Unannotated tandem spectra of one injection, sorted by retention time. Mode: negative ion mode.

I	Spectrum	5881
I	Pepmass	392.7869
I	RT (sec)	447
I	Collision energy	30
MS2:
310.8414 | 13
254.8748 | 9
203.0862 | 55
202.0788 | 100
201.0724 | 16

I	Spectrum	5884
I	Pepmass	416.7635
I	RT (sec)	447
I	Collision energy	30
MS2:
360.7959 | 20
358.7973 | 5
278.9121 | 11
222.8859 | 18
220.8869 | 39
203.0868 | 49
202.1022 | 5
202.0788 | 100
201.0717 | 14

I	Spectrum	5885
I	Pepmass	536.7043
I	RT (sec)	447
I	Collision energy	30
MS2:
480.7401 | 10
342.8258 | 19
203.0867 | 48
202.1021 | 6
202.0788 | 100
201.0712 | 10

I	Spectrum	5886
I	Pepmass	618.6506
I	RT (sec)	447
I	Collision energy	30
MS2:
480.7427 | 18
358.7946 | 4
342.8273 | 12
203.0867 | 52
202.0788 | 100
201.0713 | 12

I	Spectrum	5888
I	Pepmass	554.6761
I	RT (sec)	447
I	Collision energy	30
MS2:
498.7089 | 37
472.7669 | 6
434.7695 | 15
416.8246 | 10
360.7969 | 74
359.8058 | 6
358.7988 | 63
278.9110 | 16
236.8613 | 6
222.8867 | 11
220.8870 | 28
203.0863 | 50
202.0788 | 100
201.0712 | 18

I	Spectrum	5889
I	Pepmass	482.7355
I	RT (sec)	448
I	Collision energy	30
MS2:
344.8240 | 8
342.8234 | 10
204.9137 | 6
203.0863 | 50
202.1021 | 6
202.0788 | 100
202.0552 | 5
201.0717 | 13

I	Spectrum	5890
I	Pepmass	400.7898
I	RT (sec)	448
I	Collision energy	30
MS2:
344.8244 | 9
222.8856 | 6
220.8881 | 5
204.9136 | 11
203.0865 | 56
202.0788 | 100
201.0713 | 11

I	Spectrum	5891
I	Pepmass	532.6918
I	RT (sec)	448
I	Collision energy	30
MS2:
450.7445 | 13
203.0867 | 47
202.1021 | 6
202.0788 | 100
201.0717 | 10

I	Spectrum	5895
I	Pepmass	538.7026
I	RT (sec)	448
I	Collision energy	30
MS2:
482.7387 | 4
360.7951 | 4
344.8235 | 6
342.8240 | 7
203.0860 | 58
202.0788 | 100
201.0710 | 16

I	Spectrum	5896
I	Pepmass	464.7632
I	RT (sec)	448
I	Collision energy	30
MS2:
426.7727 | 4
408.7611 | 7
342.8279 | 8
326.8509 | 23
204.9136 | 10
203.0863 | 40
202.0788 | 100
201.0718 | 15

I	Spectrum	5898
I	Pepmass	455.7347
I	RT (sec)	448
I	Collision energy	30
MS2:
236.8602 | 18
220.8863 | 7
203.0861 | 53
202.0788 | 100
201.0709 | 13

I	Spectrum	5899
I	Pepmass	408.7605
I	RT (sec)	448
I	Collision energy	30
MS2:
326.8165 | 9
270.8501 | 9
236.8609 | 6
203.0869 | 44
202.0788 | 100
201.0716 | 12

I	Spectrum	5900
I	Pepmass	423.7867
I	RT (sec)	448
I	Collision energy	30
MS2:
204.9116 | 5
203.0863 | 44
202.0788 | 100
201.0710 | 16

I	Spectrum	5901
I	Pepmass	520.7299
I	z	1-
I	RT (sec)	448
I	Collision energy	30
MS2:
464.7609 | 17
342.8237 | 8
326.8513 | 25
203.0858 | 52
202.1020 | 5
202.0788 | 100
202.0555 | 7
201.0709 | 11

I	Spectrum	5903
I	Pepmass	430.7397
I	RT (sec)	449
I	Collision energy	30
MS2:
374.7733 | 17
254.8708 | 5
236.8613 | 100
203.0867 | 9
202.0788 | 20
165.0670 | 5
153.0676 | 4

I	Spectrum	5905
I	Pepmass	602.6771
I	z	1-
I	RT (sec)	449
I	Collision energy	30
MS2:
480.7397 | 6
464.7629 | 28
342.8244 | 7
326.8506 | 13
203.0859 | 48
202.0788 | 100
201.0718 | 13

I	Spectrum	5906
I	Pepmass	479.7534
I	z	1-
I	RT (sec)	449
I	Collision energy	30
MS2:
358.7990 | 6
342.8248 | 58
220.8863 | 20
204.9134 | 24
203.0868 | 43
202.0788 | 100
201.0708 | 13

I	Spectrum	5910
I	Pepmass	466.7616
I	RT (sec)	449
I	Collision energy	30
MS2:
344.8252 | 8
328.8511 | 16
326.8524 | 19
204.9137 | 9
203.0863 | 50
202.0788 | 100
202.0551 | 5
201.0704 | 18

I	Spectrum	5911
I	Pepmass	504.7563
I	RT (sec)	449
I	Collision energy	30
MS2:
448.7898 | 41
326.8510 | 23
310.8778 | 22
203.0859 | 54
202.0788 | 100
201.0716 | 21

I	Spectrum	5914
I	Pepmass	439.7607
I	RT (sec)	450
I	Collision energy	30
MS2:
203.0862 | 52
202.0788 | 100
202.0551 | 5
201.0715 | 19

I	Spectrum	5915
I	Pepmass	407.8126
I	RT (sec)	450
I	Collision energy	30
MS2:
326.8521 | 14
204.9141 | 6
203.0859 | 48
202.0788 | 100
201.0715 | 9

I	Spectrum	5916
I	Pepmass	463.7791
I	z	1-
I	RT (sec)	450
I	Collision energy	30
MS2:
344.8611 | 8
342.8242 | 27
326.8518 | 72
220.8878 | 8
204.9133 | 27
203.0860 | 54
202.0788 | 100
201.0706 | 13
188.9395 | 7

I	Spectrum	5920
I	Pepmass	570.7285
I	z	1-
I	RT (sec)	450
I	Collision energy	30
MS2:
448.7903 | 30
432.8161 | 52
326.8521 | 8
310.8784 | 15
203.0863 | 49
202.1022 | 5
202.0788 | 100
201.0716 | 14

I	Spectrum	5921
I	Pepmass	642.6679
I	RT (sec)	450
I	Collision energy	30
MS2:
586.7010 | 7
464.7640 | 10
448.7884 | 33
203.0862 | 52
202.0788 | 100
201.0708 | 11

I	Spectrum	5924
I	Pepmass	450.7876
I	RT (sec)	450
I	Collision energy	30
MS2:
450.7919 | 5
328.8495 | 18
326.8522 | 16
312.8763 | 14
310.8779 | 34
206.9118 | 5
204.9142 | 9
203.0870 | 44
202.0788 | 100
201.0719 | 16
188.9398 | 6

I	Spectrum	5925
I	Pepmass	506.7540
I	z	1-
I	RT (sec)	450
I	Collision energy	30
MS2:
450.7895 | 22
448.7852 | 5
402.8225 | 7
328.8513 | 10
326.8534 | 10
312.8765 | 5
310.8784 | 17
203.0857 | 45
202.0788 | 100
201.0712 | 15

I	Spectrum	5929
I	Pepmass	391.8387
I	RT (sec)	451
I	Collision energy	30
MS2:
326.8524 | 5
310.8783 | 38
206.9499 | 5
204.9141 | 11
203.0861 | 49
202.0788 | 100
201.0718 | 21
188.9393 | 19

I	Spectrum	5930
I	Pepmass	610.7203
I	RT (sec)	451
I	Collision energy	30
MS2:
554.7563 | 22
448.7906 | 11
432.8145 | 57
416.8404 | 46
203.0868 | 46
202.0788 | 100
201.0715 | 10

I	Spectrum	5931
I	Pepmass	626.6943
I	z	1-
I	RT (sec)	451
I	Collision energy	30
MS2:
570.7264 | 16
448.7880 | 33
432.8156 | 44
203.0866 | 46
202.0788 | 100
201.0717 | 13

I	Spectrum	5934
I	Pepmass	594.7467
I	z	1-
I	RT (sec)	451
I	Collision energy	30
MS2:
538.7812 | 32
432.8171 | 29
416.8418 | 62
400.8662 | 22
203.0863 | 45
202.0788 | 100
201.0711 | 12

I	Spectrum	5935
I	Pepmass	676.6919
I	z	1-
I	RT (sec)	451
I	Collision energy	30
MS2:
570.7269 | 4
554.7560 | 25
538.7803 | 21
448.7894 | 4
432.8158 | 29
416.8405 | 32
400.8676 | 7
203.0862 | 50
202.0788 | 100
201.0715 | 13

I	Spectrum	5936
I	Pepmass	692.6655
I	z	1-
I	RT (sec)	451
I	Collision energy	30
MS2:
570.7286 | 11
554.7524 | 22
448.7904 | 14
432.8145 | 28
416.8445 | 12
203.0861 | 55
202.0788 | 100
201.0710 | 13

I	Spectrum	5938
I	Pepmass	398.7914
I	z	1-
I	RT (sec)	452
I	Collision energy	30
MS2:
360.8353 | 11
342.8247 | 100
222.9241 | 6
220.8871 | 53
204.9132 | 98
203.0858 | 7
202.0788 | 15

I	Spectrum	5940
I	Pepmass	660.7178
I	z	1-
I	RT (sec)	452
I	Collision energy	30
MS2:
660.7121 | 5
554.7560 | 14
538.7804 | 41
522.8052 | 21
432.8164 | 19
416.8407 | 48
400.8686 | 24
203.0862 | 48
202.0788 | 100
202.0554 | 5
201.0707 | 15

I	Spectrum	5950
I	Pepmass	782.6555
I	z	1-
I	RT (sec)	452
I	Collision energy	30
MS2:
782.6562 | 5
676.6952 | 10
660.7165 | 46
644.7479 | 28
554.7535 | 9
538.7794 | 32
522.8038 | 24
506.8355 | 5
416.8444 | 4
203.0865 | 53
202.1019 | 6
202.0788 | 100
201.0704 | 15

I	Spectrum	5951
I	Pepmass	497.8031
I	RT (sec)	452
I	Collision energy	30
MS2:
432.8144 | 10
416.8424 | 84
400.8681 | 11
312.9150 | 9
310.8772 | 17
294.9045 | 10
203.0859 | 52
202.0788 | 100
201.0715 | 19

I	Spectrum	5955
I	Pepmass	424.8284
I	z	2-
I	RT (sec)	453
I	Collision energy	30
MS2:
522.8125 | 7
432.8144 | 39
416.8419 | 55
400.8675 | 18
368.9033 | 11
326.8520 | 14
312.9149 | 12
310.8777 | 47
294.9034 | 21
204.9132 | 20
203.0865 | 56
202.0788 | 100
201.0710 | 16
188.9394 | 15

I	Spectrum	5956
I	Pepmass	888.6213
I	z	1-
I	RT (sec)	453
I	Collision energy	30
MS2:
888.6289 | 10
782.6632 | 10
766.6829 | 44
750.7087 | 23
660.7199 | 11
644.7426 | 26
628.7705 | 21
203.0858 | 47
202.0788 | 100
202.0549 | 7
201.0715 | 12

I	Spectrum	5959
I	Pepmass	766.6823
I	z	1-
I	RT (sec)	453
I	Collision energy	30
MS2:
766.6829 | 7
660.7202 | 28
645.7485 | 5
644.7452 | 75
628.7733 | 30
538.7775 | 21
522.8072 | 40
506.8360 | 10
400.8663 | 4
203.0867 | 51
202.1019 | 5
202.0788 | 100
201.0716 | 13

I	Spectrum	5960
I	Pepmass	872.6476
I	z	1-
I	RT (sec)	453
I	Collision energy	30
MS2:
872.6524 | 16
766.6793 | 28
751.7137 | 6
750.8754 | 5
750.7084 | 70
734.7357 | 23
644.7462 | 26
628.7703 | 31
612.7957 | 7
203.0862 | 47
202.1021 | 5
202.0788 | 100
201.0725 | 15

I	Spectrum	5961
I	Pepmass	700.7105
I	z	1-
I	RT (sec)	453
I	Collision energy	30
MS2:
660.7175 | 11
644.7449 | 50
636.7809 | 7
618.7630 | 4
538.7816 | 33
522.8066 | 47
506.8339 | 7
416.8432 | 7
400.8700 | 9
203.0864 | 49
202.1024 | 6
202.0788 | 100
201.0714 | 12

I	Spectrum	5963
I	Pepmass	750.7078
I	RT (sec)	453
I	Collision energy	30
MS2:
750.7081 | 20
644.7434 | 57
636.7574 | 5
629.7745 | 6
628.7700 | 100
612.7986 | 19
538.7811 | 6
522.8060 | 30
506.8308 | 20
400.8668 | 6
203.0862 | 8
202.0788 | 17

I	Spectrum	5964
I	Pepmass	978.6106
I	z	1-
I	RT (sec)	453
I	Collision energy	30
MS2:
978.6117 | 29
872.6474 | 29
864.6670 | 5
856.8628 | 5
856.6713 | 65
840.7018 | 13
766.6859 | 5
750.7092 | 15
734.7363 | 15
718.7704 | 4
203.0857 | 51
202.1017 | 6
202.0788 | 100
201.0715 | 11

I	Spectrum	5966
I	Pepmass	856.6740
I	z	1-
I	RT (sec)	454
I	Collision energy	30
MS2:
856.6711 | 48
774.6968 | 5
750.7081 | 71
742.7243 | 6
735.7377 | 5
734.7360 | 96
718.7745 | 8
644.7502 | 9
628.7697 | 38
612.7981 | 22
203.0863 | 55
202.0788 | 100
201.0718 | 17

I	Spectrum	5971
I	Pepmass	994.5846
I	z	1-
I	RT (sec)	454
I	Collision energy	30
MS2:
994.5773 | 24
888.6158 | 17
873.6526 | 5
872.6461 | 62
856.6732 | 24
766.6896 | 15
750.7135 | 26
734.7383 | 9
628.7720 | 5
203.0862 | 47
202.0788 | 100
201.0729 | 17

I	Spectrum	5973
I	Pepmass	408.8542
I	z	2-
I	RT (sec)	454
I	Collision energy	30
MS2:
522.8055 | 8
506.8333 | 7
416.8415 | 77
401.8707 | 5
400.8676 | 100
370.9370 | 6
326.8518 | 8
312.9145 | 28
310.8778 | 38
294.9038 | 40
206.9502 | 10
204.9133 | 10
202.0788 | 14
188.9394 | 21

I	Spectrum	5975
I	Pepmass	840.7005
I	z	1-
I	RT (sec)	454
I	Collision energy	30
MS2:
840.6978 | 58
735.7416 | 6
734.7346 | 100
718.7626 | 56
697.7302 | 4
628.7689 | 15
612.7956 | 29
203.0858 | 45
202.1020 | 4
202.0788 | 89
201.0716 | 14

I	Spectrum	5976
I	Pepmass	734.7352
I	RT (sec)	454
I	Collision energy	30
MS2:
734.7305 | 28
673.7690 | 5
629.7718 | 4
628.7708 | 99
620.7906 | 4
612.7980 | 79
522.8072 | 15
506.8313 | 29
400.8697 | 6
203.0860 | 45
202.1021 | 5
202.0788 | 100
201.0718 | 16

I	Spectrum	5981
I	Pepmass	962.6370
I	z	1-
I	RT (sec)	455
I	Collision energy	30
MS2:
962.6362 | 68
901.6917 | 5
857.6904 | 4
856.8633 | 5
856.6718 | 75
840.8920 | 6
840.6994 | 88
824.7296 | 10
750.7108 | 11
734.7361 | 31
718.7642 | 11
203.0868 | 48
202.0788 | 100
201.0711 | 12

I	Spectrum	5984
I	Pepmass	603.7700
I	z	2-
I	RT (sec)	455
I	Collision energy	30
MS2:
750.7128 | 9
734.7304 | 7
628.7755 | 14
583.7734 | 20
578.7411 | 7
575.7907 | 31
538.7828 | 11
522.8071 | 76
506.8318 | 17
416.8404 | 33
400.8667 | 48
203.0867 | 47
202.0788 | 100
201.0726 | 16

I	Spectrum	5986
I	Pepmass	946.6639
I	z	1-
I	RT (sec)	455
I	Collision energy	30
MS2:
946.6629 | 73
893.6747 | 4
841.7061 | 7
840.6994 | 100
825.7328 | 4
824.7256 | 45
734.7422 | 13
718.7606 | 17
203.0857 | 45
202.0788 | 94
201.0714 | 11

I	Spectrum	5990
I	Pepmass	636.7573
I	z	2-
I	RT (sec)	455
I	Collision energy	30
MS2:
750.7097 | 12
644.7499 | 13
636.7515 | 23
628.7717 | 16
583.7734 | 27
580.7567 | 16
575.7889 | 42
538.7805 | 10
522.8071 | 20
416.8403 | 28
400.8673 | 25
203.0864 | 49
202.0788 | 100
201.0715 | 14

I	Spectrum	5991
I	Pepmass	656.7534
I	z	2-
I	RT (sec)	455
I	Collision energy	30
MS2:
637.7646 | 9
636.7560 | 49
629.7687 | 9
628.7709 | 94
604.7673 | 7
586.7854 | 9
575.7888 | 42
567.8038 | 28
506.8368 | 9
416.8429 | 14
400.8709 | 14
203.0867 | 52
202.0788 | 100
201.0715 | 13

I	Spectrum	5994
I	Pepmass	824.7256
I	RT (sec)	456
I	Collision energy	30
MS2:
824.7238 | 51
719.7632 | 7
718.7607 | 100
612.7950 | 23
203.0863 | 33
202.0788 | 68
201.0725 | 8

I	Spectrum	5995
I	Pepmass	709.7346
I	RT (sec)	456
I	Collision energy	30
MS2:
689.7368 | 7
681.7563 | 7
636.7573 | 6
629.7685 | 4
628.7713 | 27
620.7874 | 10
612.7982 | 19
575.7921 | 5
522.8068 | 7
506.8358 | 8
400.8685 | 8
203.0864 | 56
202.0788 | 100
201.0722 | 15

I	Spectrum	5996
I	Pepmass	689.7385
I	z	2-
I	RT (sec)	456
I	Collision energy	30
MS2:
689.7385 | 33
636.7574 | 44
629.2717 | 7
628.7717 | 54
620.7853 | 11
583.7767 | 8
575.7905 | 24
567.8094 | 11
522.8073 | 7
416.8437 | 9
400.8689 | 13
203.0860 | 59
202.0788 | 100
201.0710 | 17

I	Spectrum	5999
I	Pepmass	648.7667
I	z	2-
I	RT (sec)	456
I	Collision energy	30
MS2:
840.7033 | 6
734.7403 | 7
629.7719 | 10
629.2755 | 12
628.7701 | 68
620.7837 | 75
575.7867 | 22
567.8012 | 41
559.8163 | 12
506.8347 | 8
400.8659 | 13
203.0864 | 53
202.0788 | 100
201.0714 | 14

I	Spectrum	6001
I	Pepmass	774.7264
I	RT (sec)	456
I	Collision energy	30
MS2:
734.7347 | 62
726.7703 | 7
718.7603 | 49
628.7716 | 26
612.7968 | 59
203.0861 | 48
202.1018 | 4
202.0788 | 100
201.0716 | 12

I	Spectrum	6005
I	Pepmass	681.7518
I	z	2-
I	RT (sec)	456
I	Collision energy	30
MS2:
681.7518 | 56
629.2742 | 9
628.7710 | 76
620.7829 | 49
612.7965 | 19
575.7852 | 17
567.8009 | 28
559.8173 | 9
506.8362 | 9
416.8416 | 9
400.8688 | 19
203.0864 | 57
202.0788 | 100
201.0721 | 15

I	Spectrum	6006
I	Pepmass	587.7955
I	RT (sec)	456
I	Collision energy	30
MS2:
567.8013 | 5
522.8039 | 7
506.8331 | 43
416.8398 | 7
400.8674 | 62
203.0864 | 49
202.0788 | 100
201.0712 | 17

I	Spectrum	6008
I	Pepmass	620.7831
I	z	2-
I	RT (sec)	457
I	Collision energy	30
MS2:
840.7008 | 20
734.7344 | 24
718.7610 | 21
620.7833 | 84
612.7962 | 29
580.7495 | 19
567.8013 | 100
564.7800 | 27
559.8152 | 40
522.8060 | 21
506.8315 | 39
416.8413 | 27
400.8674 | 65
202.0788 | 22

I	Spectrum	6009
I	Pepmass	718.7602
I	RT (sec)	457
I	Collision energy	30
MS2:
718.7621 | 22
665.7786 | 9
612.7968 | 100
506.8322 | 19
203.0861 | 21
202.0788 | 42
201.0721 | 6

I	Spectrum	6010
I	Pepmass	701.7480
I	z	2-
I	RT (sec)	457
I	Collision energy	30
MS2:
682.7575 | 13
682.2589 | 13
681.7523 | 100
674.2734 | 13
673.7668 | 77
644.7435 | 24
628.7715 | 42
620.7838 | 66
612.7976 | 19
522.8077 | 11
400.8699 | 8
203.0866 | 47
202.0788 | 86
201.0711 | 8

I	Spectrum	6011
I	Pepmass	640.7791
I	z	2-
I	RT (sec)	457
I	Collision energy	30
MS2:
734.7393 | 6
621.7859 | 10
621.2889 | 12
620.7835 | 100
613.3003 | 7
612.7969 | 55
570.8116 | 6
567.8007 | 29
559.8156 | 30
506.8322 | 10
400.8681 | 18
203.0864 | 37
202.0788 | 70
201.0717 | 9

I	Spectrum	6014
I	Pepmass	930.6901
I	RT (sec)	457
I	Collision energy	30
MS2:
930.6882 | 82
877.6988 | 4
825.7333 | 7
824.7252 | 100
718.7619 | 19
203.0863 | 25
202.0788 | 53
201.0718 | 7

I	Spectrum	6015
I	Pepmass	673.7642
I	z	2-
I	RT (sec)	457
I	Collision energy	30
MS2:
1052.6171 | 6
840.7029 | 9
824.7363 | 6
673.7645 | 76
621.2911 | 8
620.7824 | 100
612.7971 | 45
567.7997 | 17
559.8187 | 18
506.8365 | 7
400.8676 | 16
203.0860 | 50
202.0788 | 96
201.0705 | 14

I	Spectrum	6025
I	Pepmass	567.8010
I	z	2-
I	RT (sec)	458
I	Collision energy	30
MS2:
734.7381 | 16
718.7669 | 12
628.7704 | 29
612.7960 | 37
567.8026 | 19
522.8068 | 17
514.8170 | 18
506.8325 | 38
416.8422 | 21
400.8666 | 70
294.9048 | 10
203.0867 | 52
202.0788 | 100
201.0712 | 11

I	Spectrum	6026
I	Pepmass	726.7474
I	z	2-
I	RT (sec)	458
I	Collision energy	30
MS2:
726.7499 | 89
686.7372 | 7
674.7635 | 7
674.2666 | 12
673.7659 | 100
666.2838 | 5
665.7777 | 35
628.7734 | 5
620.7849 | 22
612.7971 | 21
400.8673 | 8
203.0869 | 29
202.0788 | 50
201.0708 | 6

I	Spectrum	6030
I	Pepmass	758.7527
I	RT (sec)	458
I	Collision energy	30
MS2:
719.7604 | 6
718.7610 | 100
612.7969 | 50
203.0866 | 22
202.0788 | 45
201.0717 | 4

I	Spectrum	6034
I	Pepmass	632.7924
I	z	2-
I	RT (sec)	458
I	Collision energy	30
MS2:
824.7226 | 6
718.7554 | 6
613.8016 | 4
613.2971 | 11
612.7963 | 100
560.3150 | 5
559.8139 | 31
506.8322 | 7
400.8682 | 10
203.0864 | 13
202.0788 | 25

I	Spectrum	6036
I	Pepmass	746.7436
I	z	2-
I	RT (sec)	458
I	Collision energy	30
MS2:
727.7458 | 11
727.2498 | 16
726.7478 | 100
722.7704 | 4
719.2692 | 6
718.7606 | 43
674.2689 | 5
673.7652 | 38
665.7794 | 25
612.8008 | 5
203.0868 | 19
202.0788 | 30
201.0714 | 5

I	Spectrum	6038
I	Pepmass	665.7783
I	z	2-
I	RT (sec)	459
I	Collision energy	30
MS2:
930.6911 | 6
824.7261 | 9
718.7605 | 7
665.7787 | 57
613.7983 | 4
613.2972 | 12
612.7962 | 100
559.8141 | 21
506.8311 | 6
400.8671 | 13
202.0788 | 6

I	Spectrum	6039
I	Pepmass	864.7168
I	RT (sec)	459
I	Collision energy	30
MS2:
825.7228 | 7
824.7247 | 100
718.7610 | 39
203.0864 | 20
202.0788 | 37
201.0718 | 4

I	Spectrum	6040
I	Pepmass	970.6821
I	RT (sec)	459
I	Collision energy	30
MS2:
931.6951 | 6
930.6887 | 100
824.7232 | 24
203.0863 | 19
202.0788 | 37
201.0715 | 5

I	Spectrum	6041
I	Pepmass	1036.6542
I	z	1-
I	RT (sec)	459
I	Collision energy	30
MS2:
1036.6537 | 55
983.6720 | 6
931.6911 | 8
930.6890 | 100
824.7266 | 23
203.0866 | 19
202.0788 | 44
201.0713 | 7

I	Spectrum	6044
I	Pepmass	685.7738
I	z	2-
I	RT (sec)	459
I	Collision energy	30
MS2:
666.7773 | 4
666.2794 | 14
665.7790 | 100
628.7710 | 8
613.2972 | 6
612.7970 | 40
400.8690 | 5
203.0866 | 13
202.0788 | 23

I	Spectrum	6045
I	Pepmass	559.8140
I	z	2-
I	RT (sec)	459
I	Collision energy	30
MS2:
1036.6566 | 7
930.6922 | 6
824.7253 | 14
718.7617 | 38
612.7966 | 79
559.8147 | 33
506.8321 | 93
400.8675 | 100
312.9143 | 5
294.9028 | 13
203.0864 | 36
202.0788 | 79
201.0712 | 9
188.9401 | 8

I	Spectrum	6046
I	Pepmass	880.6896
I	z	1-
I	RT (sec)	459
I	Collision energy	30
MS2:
841.7103 | 7
840.6973 | 100
824.7236 | 56
734.7345 | 27
718.7594 | 43
612.8027 | 4
203.0858 | 45
202.0788 | 83
202.0552 | 4
201.0709 | 10

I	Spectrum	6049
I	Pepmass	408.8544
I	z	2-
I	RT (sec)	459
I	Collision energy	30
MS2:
628.7730 | 5
522.8041 | 7
506.8328 | 6
418.8408 | 4
416.8415 | 71
400.8676 | 100
312.9144 | 24
310.8778 | 21
294.9038 | 43
206.9500 | 6
203.0864 | 14
202.0788 | 26
201.0715 | 4
188.9393 | 17

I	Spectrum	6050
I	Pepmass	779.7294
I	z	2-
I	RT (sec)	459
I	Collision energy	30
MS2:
1476.4679 | 7
779.7310 | 82
727.7542 | 9
727.2462 | 14
726.7479 | 100
718.7612 | 37
673.7650 | 23
665.7822 | 14
400.8672 | 4
203.0869 | 23
202.0788 | 38
201.0713 | 7

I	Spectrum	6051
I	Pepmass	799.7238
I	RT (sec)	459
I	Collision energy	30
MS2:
780.2353 | 7
779.7294 | 51
771.7411 | 23
734.7383 | 6
727.7542 | 7
727.2493 | 7
726.7476 | 65
718.7606 | 55
673.7630 | 19
665.7775 | 17
612.7982 | 20
203.0861 | 54
202.0788 | 100
201.0718 | 14

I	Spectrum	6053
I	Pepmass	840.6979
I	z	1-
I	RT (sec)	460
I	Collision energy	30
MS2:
840.6991 | 62
787.7142 | 6
779.7294 | 4
735.7379 | 6
734.7350 | 100
726.7501 | 6
719.7652 | 4
718.7611 | 66
628.7711 | 17
612.7975 | 29
203.0865 | 10
202.0788 | 19

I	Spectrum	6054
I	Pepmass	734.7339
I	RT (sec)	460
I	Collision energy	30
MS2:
734.7339 | 34
681.7501 | 11
673.7654 | 10
629.7766 | 6
628.7700 | 100
620.7813 | 10
613.8021 | 5
612.7965 | 83
522.8063 | 14
506.8316 | 29
400.8661 | 6
203.0859 | 26
202.0788 | 52
201.0723 | 6

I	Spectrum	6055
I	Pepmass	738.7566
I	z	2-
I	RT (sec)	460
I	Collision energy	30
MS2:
719.7622 | 8
719.2617 | 14
718.7603 | 100
666.2781 | 5
665.7780 | 31
612.7957 | 5
203.0858 | 9
202.0788 | 17

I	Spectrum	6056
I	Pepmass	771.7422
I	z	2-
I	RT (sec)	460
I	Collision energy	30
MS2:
1460.4965 | 9
771.7431 | 70
759.4077 | 6
719.7599 | 5
719.2616 | 13
718.7607 | 100
665.7783 | 28
203.0867 | 18
202.0788 | 28

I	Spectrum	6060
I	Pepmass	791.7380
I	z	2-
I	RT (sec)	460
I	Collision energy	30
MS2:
772.7428 | 5
772.2388 | 15
771.7425 | 100
734.7288 | 4
719.2579 | 4
718.7598 | 35
665.7758 | 5
203.0862 | 12
202.0788 | 21

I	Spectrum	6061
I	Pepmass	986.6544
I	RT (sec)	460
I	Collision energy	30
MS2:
947.6736 | 6
946.6620 | 100
931.7108 | 5
930.6911 | 63
840.6989 | 25
824.7230 | 28
718.7617 | 5
203.0865 | 47
202.1021 | 4
202.0788 | 90
201.0716 | 12

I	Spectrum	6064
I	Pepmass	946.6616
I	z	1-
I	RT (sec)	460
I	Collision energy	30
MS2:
946.6625 | 83
893.6896 | 7
885.6925 | 5
841.7047 | 5
840.6982 | 100
832.7079 | 4
824.7238 | 58
734.7332 | 15
718.7599 | 17
203.0862 | 20
202.0788 | 42
201.0706 | 5

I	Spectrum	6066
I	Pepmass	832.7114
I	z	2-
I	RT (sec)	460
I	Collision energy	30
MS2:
1582.4468 | 9
832.7130 | 99
780.7217 | 10
780.2297 | 16
779.7299 | 100
772.2409 | 6
771.7408 | 36
726.7462 | 30
718.7573 | 24
665.7808 | 5
203.0869 | 34
202.0788 | 56
201.0706 | 7

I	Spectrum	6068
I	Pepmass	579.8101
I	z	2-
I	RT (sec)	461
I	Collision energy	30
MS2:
718.7606 | 20
612.7963 | 20
560.8164 | 4
560.3156 | 12
559.8140 | 100
554.8327 | 11
522.8060 | 12
506.8317 | 37
416.8418 | 5
400.8673 | 35
203.0856 | 5
202.0788 | 11

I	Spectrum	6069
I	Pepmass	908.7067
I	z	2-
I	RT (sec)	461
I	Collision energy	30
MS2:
895.3670 | 9
864.7166 | 17
860.0482 | 7
825.7241 | 8
824.7250 | 100
203.0862 | 13
202.0788 | 28
201.0719 | 5

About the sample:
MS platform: Thermo Orbitrap Exploris 120
Preparation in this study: Cells scraped in cold 80% methanol, sonicated, dried under nitrogen, reconstituted; HILIC (BEH Amide) negative-mode Orbitrap Exploris 120, m/z 70-1050, MS2 HCD; pooled QC injected every 10 runs.
This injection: run type: pooled QC; material: Tumor cells; chromatography: HILIC; ACQUITY UPLC BEH Amide (150 x 2.1 mm, 1.7 μm)
Dataset: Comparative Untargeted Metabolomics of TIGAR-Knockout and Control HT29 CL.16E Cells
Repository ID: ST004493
